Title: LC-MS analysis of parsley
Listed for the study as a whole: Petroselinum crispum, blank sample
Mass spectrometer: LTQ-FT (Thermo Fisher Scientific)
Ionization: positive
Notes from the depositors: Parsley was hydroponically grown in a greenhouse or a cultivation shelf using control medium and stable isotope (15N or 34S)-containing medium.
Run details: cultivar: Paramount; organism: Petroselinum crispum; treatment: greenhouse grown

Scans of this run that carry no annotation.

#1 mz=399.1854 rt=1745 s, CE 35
<pre>
[147.9238] 5
[154.0738] 5
[167.1390] 4
[175.1048] 4
[213.0519] 14
[218.9458] 7
[220.0286] 13
[220.9893] 3
[223.8662] 6
[237.0962] 42
[250.3028] 10
[258.0152] 12
[263.0787] 10
[270.1068] 14
[277.3250] 6
[279.1948] 4
[280.8954] 27
[295.3069] 4
[298.9404] 11
[310.0807] 9
[313.0567] 13
[317.3573] 9
[335.3649] 4
[339.4118] 8
[343.1417] 5
[345.9396] 4
[353.0081] 11
[354.0560] 23
[355.2474] 4
[362.9881] 5
[364.2122] 5
[378.9225] 3
[381.0943] 100
[382.2974] 19
[384.2131] 12
[390.2106] 15
</pre>

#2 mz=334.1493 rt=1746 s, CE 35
<pre>
[136.9623] 100
[274.9169] 3
[288.1834] 2
[316.2320] 8
</pre>

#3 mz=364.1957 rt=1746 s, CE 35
<pre>
[134.1148] 2
[157.0645] 4
[167.0255] 20
[184.9887] 100
[190.1306] 7
[202.1713] 20
[212.2099] 4
[213.9684] 3
[216.1846] 10
[217.0014] 11
[220.0538] 6
[225.1048] 4
[234.0641] 2
[234.9252] 7
[245.9986] 3
[261.9492] 4
[268.2991] 5
[274.0640] 16
[277.1808] 3
[278.1219] 26
[284.1033] 2
[295.6944] 5
[302.0063] 3
[307.6644] 4
[309.6764] 5
[318.1855] 2
[320.0885] 17
[321.1177] 3
[329.0201] 2
[346.2099] 68
[347.2387] 12
[355.1088] 2
</pre>

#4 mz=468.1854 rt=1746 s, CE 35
<pre>
[155.9994] 6
[166.0283] 100
[167.1266] 7
[207.1615] 7
[225.1125] 4
[229.9410] 13
[254.0652] 4
[265.0955] 12
[270.8056] 73
[281.9164] 5
[284.1192] 4
[289.1309] 28
[295.1718] 11
[299.7978] 4
[306.2311] 37
[307.3361] 4
[321.0628] 10
[336.1621] 7
[339.0705] 4
[350.0883] 23
[373.0284] 8
[377.6684] 4
[393.1728] 30
[394.7931] 9
[397.2260] 9
[399.0498] 7
[420.2418] 6
[422.8308] 4
[424.0836] 17
[432.4965] 4
[433.1113] 4
[450.1964] 42
[451.2445] 14
[452.2025] 9
[458.9403] 5
[459.7092] 15
</pre>

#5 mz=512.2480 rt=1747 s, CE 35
<pre>
[165.9836] 100
[336.2356] 3
[394.2124] 2
[494.1804] 3
</pre>

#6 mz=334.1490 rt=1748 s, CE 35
<pre>
[137.0032] 100
[180.0743] 2
[274.8099] 2
[316.0740] 10
</pre>

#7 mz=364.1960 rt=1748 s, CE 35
<pre>
[107.0434] 6
[120.9827] 6
[149.0718] 9
[161.9626] 6
[167.0240] 38
[185.0498] 100
[202.1690] 52
[203.2113] 5
[217.1415] 11
[218.0302] 4
[225.0803] 7
[226.1345] 30
[245.0323] 4
[249.2186] 4
[251.1714] 17
[259.3049] 5
[260.1161] 4
[262.0290] 25
[263.8336] 4
[277.9922] 15
[284.0317] 23
[288.2833] 9
[290.8498] 6
[294.7787] 7
[302.2161] 4
[303.3271] 9
[309.0402] 4
[318.2031] 12
[320.0353] 23
[324.8155] 6
[328.0117] 4
[329.2410] 9
[334.2817] 23
[346.2434] 46
[346.9692] 4
[349.0392] 5
</pre>

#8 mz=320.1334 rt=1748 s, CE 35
<pre>
[109.0533] 14
[141.0419] 100
[157.0934] 14
[157.9789] 18
[180.0674] 3
[199.0434] 5
[200.1951] 2
[202.0014] 2
[216.0885] 7
[220.9937] 2
[224.0309] 2
[260.0950] 8
[261.1239] 43
[267.1653] 30
[268.8630] 3
[274.1483] 3
[284.3057] 5
[302.0237] 28
[303.0431] 46
[310.9342] 5
</pre>

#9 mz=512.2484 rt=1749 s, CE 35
<pre>
[165.9732] 100
[336.1178] 3
[380.2673] 2
[394.0588] 2
[494.1262] 6
</pre>

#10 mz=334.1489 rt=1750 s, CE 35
<pre>
[136.9048] 100
[180.0728] 3
[274.9253] 2
[316.1326] 5
</pre>

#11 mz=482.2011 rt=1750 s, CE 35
<pre>
[165.9173] 100
[245.0219] 4
[277.9739] 6
[309.2159] 2
[317.1578] 2
[320.3091] 11
[335.2401] 36
[353.1746] 22
[363.8664] 5
[377.3625] 2
[407.1805] 20
[421.1938] 2
[422.2226] 3
[423.6788] 2
[428.3195] 3
[429.2834] 2
[446.3089] 11
[464.1588] 15
</pre>

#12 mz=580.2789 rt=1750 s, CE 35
<pre>
[239.0420] 100
[400.8273] 9
</pre>

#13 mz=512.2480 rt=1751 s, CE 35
<pre>
[166.0882] 100
[336.1971] 4
[350.2045] 4
[394.1242] 2
[494.1108] 8
</pre>

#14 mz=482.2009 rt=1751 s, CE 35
<pre>
[166.1079] 100
[213.2569] 4
[214.1778] 3
[255.7562] 2
[260.0093] 2
[277.7394] 7
[283.2832] 3
[317.1632] 7
[319.2478] 2
[320.1893] 12
[322.2230] 2
[335.1276] 44
[349.9086] 5
[352.9272] 10
[364.2582] 5
[407.2416] 17
[433.7230] 4
[437.3929] 2
[446.0241] 3
[463.4413] 3
[464.1498] 15
</pre>

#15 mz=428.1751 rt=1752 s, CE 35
<pre>
[144.9930] 6
[162.9902] 15
[266.2098] 5
[302.7704] 4
[319.2795] 3
[320.1023] 8
[320.8867] 100
[338.2015] 13
[338.9584] 90
[355.9218] 3
[392.8044] 3
[410.2447] 6
[411.0453] 3
</pre>

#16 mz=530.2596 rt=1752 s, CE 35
<pre>
[166.0132] 100
[167.1050] 15
[311.0683] 4
[497.8437] 2
[512.0563] 19
</pre>

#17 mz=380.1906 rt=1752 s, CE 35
<pre>
[114.9936] 3
[118.9210] 6
[150.0111] 10
[162.0635] 4
[165.0785] 12
[174.1844] 3
[182.8077] 27
[204.2219] 7
[218.0871] 60
[223.1253] 4
[230.9958] 3
[233.1986] 6
[241.1620] 15
[251.1474] 19
[253.9205] 16
[255.9221] 4
[259.2188] 7
[259.9571] 12
[272.9552] 4
[276.9480] 4
[279.7976] 6
[283.7166] 4
[291.1077] 4
[294.0835] 8
[299.2919] 4
[302.2344] 10
[305.6940] 7
[309.7798] 12
[314.2216] 4
[334.2825] 8
[336.6679] 9
[344.2293] 18
[356.7086] 4
[362.1206] 100
[363.0765] 12
[368.1334] 9
</pre>

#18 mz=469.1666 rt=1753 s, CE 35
<pre>
[156.9785] 9
[162.1071] 17
[166.0873] 8
[167.1011] 16
[172.0247] 5
[183.9744] 5
[185.9842] 3
[230.2306] 7
[239.2303] 4
[262.9866] 6
[264.0155] 3
[265.2959] 13
[270.8614] 5
[271.9400] 3
[288.1223] 6
[288.7242] 6
[290.0101] 17
[296.2584] 5
[307.2599] 76
[315.0154] 13
[322.2165] 10
[336.9920] 7
[340.3165] 5
[345.0563] 3
[348.0625] 10
[351.1707] 100
[352.8994] 8
[366.3951] 6
[375.4295] 24
[382.9612] 7
[392.2302] 9
[394.0752] 30
[413.2030] 4
[433.1873] 21
[439.3403] 4
[451.1106] 88
</pre>

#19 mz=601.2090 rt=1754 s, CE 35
<pre>
[182.8172] 2
[273.9272] 2
[329.1508] 3
[370.2169] 2
[419.0334] 2
[439.1592] 100
[440.1535] 3
[467.7884] 4
[486.4696] 11
[557.3665] 2
[582.2484] 5
[583.3497] 4
</pre>

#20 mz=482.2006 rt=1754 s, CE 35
<pre>
[166.0697] 100
[260.2487] 2
[317.2589] 4
[320.2472] 10
[335.0897] 20
[353.1378] 12
[363.9406] 3
[407.0215] 10
[446.0075] 7
[464.1535] 8
</pre>

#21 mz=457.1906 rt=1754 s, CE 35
<pre>
[163.1179] 3
[257.9905] 2
[259.2161] 2
[281.2404] 4
[302.7258] 6
[319.3292] 2
[321.0787] 22
[339.0227] 49
[356.6591] 4
[366.9791] 2
[395.2891] 4
[397.2484] 3
[411.2451] 3
[437.1992] 3
[439.2702] 100
[447.7500] 3
</pre>

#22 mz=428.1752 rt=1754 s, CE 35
<pre>
[145.1111] 4
[158.9328] 2
[162.8087] 12
[217.0388] 3
[265.2386] 2
[266.2075] 4
[284.6885] 3
[303.0491] 8
[320.1609] 25
[320.8506] 94
[338.2133] 11
[338.9724] 100
[356.2328] 6
[378.2082] 2
[392.4361] 2
[409.3858] 4
[410.4669] 5
</pre>

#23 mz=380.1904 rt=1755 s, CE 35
<pre>
[115.8401] 6
[119.0851] 8
[120.0430] 3
[123.0874] 6
[147.0585] 7
[165.0703] 19
[166.1492] 3
[172.2115] 5
[183.0500] 7
[187.9696] 6
[200.8706] 21
[203.9580] 11
[214.9762] 5
[216.1435] 4
[217.1367] 18
[217.9292] 37
[221.8873] 4
[232.8515] 5
[247.8129] 7
[250.9705] 5
[259.9210] 5
[262.1854] 4
[265.2100] 4
[278.1835] 5
[279.2570] 5
[314.9205] 3
[316.2364] 7
[321.2019] 11
[336.2144] 9
[339.3291] 4
[343.2442] 5
[344.3838] 5
[362.1956] 100
[363.2079] 11
[371.0620] 31
[372.2797] 14
</pre>

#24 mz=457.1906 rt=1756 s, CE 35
<pre>
[162.9233] 3
[258.9754] 3
[277.1472] 3
[280.8743] 2
[295.1827] 3
[320.3745] 5
[321.0156] 7
[339.1051] 42
[397.1356] 3
[408.9976] 3
[412.8424] 5
[439.2538] 100
</pre>

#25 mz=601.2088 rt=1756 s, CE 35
<pre>
[418.9869] 3
[439.1721] 100
[440.2552] 4
[468.8901] 2
[474.1111] 2
[483.0188] 3
[486.4549] 4
[583.4023] 9
</pre>

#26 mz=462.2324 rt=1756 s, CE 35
<pre>
[134.9112] 6
[166.0058] 100
[167.0784] 68
[194.0482] 3
[255.1159] 3
[287.1509] 69
[297.8138] 7
[301.0854] 18
[312.1434] 3
[325.1188] 2
[345.0063] 2
[382.2300] 3
[419.1526] 4
[428.2627] 3
[433.3823] 2
[445.2094] 18
[454.4870] 2
</pre>

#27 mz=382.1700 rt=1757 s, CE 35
<pre>
[167.1591] 5
[202.1349] 2
[202.9593] 2
[220.1397] 100
[329.1079] 2
[346.3417] 6
[364.3064] 16
</pre>

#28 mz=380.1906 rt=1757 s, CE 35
<pre>
[108.9497] 5
[130.0422] 9
[137.0658] 22
[149.0599] 8
[164.9498] 8
[168.1460] 6
[171.1766] 4
[183.1324] 40
[188.9911] 7
[201.1705] 7
[203.9723] 6
[215.1119] 31
[217.1640] 9
[218.1075] 90
[226.8615] 5
[229.9251] 16
[248.1814] 12
[251.0162] 29
[253.0565] 4
[254.2968] 8
[258.0964] 6
[259.1573] 6
[262.9628] 5
[267.1616] 4
[291.0401] 5
[302.3554] 6
[313.1561] 15
[316.0696] 5
[316.7776] 7
[326.9590] 8
[342.0618] 6
[360.1212] 6
[362.2196] 100
[363.0023] 10
[371.7360] 24
[372.3613] 12
</pre>

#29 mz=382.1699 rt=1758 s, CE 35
<pre>
[167.0233] 5
[220.0936] 100
[346.2330] 5
[364.2633] 16
</pre>

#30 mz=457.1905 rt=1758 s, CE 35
<pre>
[145.0706] 3
[162.0255] 3
[208.8967] 3
[281.1567] 2
[287.1497] 3
[293.7568] 4
[295.0091] 11
[303.1552] 5
[309.8871] 2
[317.3831] 3
[320.9825] 30
[323.3641] 3
[325.1898] 5
[335.2801] 3
[338.1212] 12
[339.0634] 47
[341.3513] 2
[354.1015] 3
[356.8984] 6
[371.7490] 3
[392.1579] 4
[397.1481] 4
[421.2926] 4
[422.4054] 9
[439.2130] 100
</pre>

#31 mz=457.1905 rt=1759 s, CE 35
<pre>
[133.9845] 3
[135.8716] 2
[145.0502] 2
[162.9448] 6
[166.0014] 22
[178.1707] 2
[196.2126] 2
[210.0386] 2
[211.0999] 3
[215.2142] 3
[229.1259] 4
[249.9322] 4
[281.0404] 6
[292.9182] 6
[296.1194] 35
[302.8124] 4
[307.3090] 4
[311.2573] 36
[312.1442] 24
[321.2272] 17
[329.2227] 2
[336.8340] 3
[338.2749] 46
[338.9901] 81
[340.1588] 13
[342.0511] 3
[356.1888] 3
[366.3166] 2
[368.3004] 2
[369.3138] 4
[372.0142] 7
[414.0189] 7
[422.3109] 8
[440.2573] 100
[440.9007] 23
</pre>

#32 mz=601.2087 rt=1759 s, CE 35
<pre>
[418.8841] 3
[423.2231] 3
[434.4653] 3
[436.0685] 5
[439.2307] 100
[463.4658] 2
[469.2523] 8
[482.5726] 6
[486.5148] 2
[578.6949] 3
[583.3100] 4
</pre>

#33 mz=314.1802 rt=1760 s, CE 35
<pre>
[117.1291] 4
[134.9105] 29
[152.0323] 4
[180.9918] 4
[233.1406] 3
[254.0934] 2
[268.1217] 7
[269.8275] 3
[278.2309] 6
[278.8904] 3
[296.2610] 92
[296.9844] 100
[300.7382] 2
[305.2215] 2
</pre>

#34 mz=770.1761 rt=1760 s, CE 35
<pre>
[538.2232] 3
[554.2113] 4
[566.1489] 31
[623.1015] 3
[641.1206] 100
[677.2093] 3
[695.1733] 16
[752.0878] 7
</pre>

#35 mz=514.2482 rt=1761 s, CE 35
<pre>
[149.0263] 12
[162.1363] 25
[165.9303] 98
[167.1523] 19
[187.0270] 12
[231.0743] 20
[248.2384] 14
[262.9323] 11
[280.9531] 23
[295.3281] 16
[317.0671] 22
[331.2850] 10
[335.1411] 43
[339.3102] 12
[340.3187] 20
[345.7518] 28
[349.3129] 18
[351.0679] 18
[352.3352] 37
[368.2385] 14
[375.1847] 19
[385.2805] 14
[393.2468] 13
[395.7300] 33
[399.4045] 14
[412.2211] 13
[416.3237] 31
[429.1848] 12
[470.2707] 27
[476.9086] 34
[478.0637] 19
[482.5413] 20
[496.0259] 100
[496.8755] 18
[505.0128] 30
[505.6703] 26
</pre>

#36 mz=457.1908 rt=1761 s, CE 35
<pre>
[155.0849] 3
[162.8891] 4
[166.0591] 12
[177.8730] 4
[245.0916] 4
[260.1892] 3
[261.2543] 3
[273.0902] 3
[278.1659] 6
[282.0581] 4
[296.0644] 20
[301.1475] 7
[302.9781] 4
[311.1135] 15
[312.1833] 21
[320.9322] 42
[321.9295] 4
[330.3198] 3
[332.7230] 4
[337.0316] 16
[338.8896] 100
[340.1104] 10
[343.0230] 12
[345.0036] 6
[365.7378] 3
[373.1682] 7
[379.9862] 4
[382.0893] 3
[396.3798] 5
[398.2504] 5
[415.3806] 5
[422.0645] 4
[430.8438] 8
[439.7045] 9
[440.3049] 71
[441.2265] 6
</pre>

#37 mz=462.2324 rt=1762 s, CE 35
<pre>
[134.9933] 5
[165.9845] 100
[296.9639] 5
</pre>

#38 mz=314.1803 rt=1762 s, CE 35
<pre>
[134.8811] 24
[286.3155] 12
[295.9257] 5
[296.7468] 100
</pre>

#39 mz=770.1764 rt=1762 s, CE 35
<pre>
[512.2031] 3
[538.0279] 3
[548.2188] 3
[554.1720] 5
[566.1050] 31
[623.1180] 3
[641.1464] 100
[677.1943] 3
[695.2429] 17
[752.1699] 10
</pre>

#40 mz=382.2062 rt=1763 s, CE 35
<pre>
[167.0717] 2
[202.1266] 4
[220.0732] 100
[364.4388] 10
</pre>
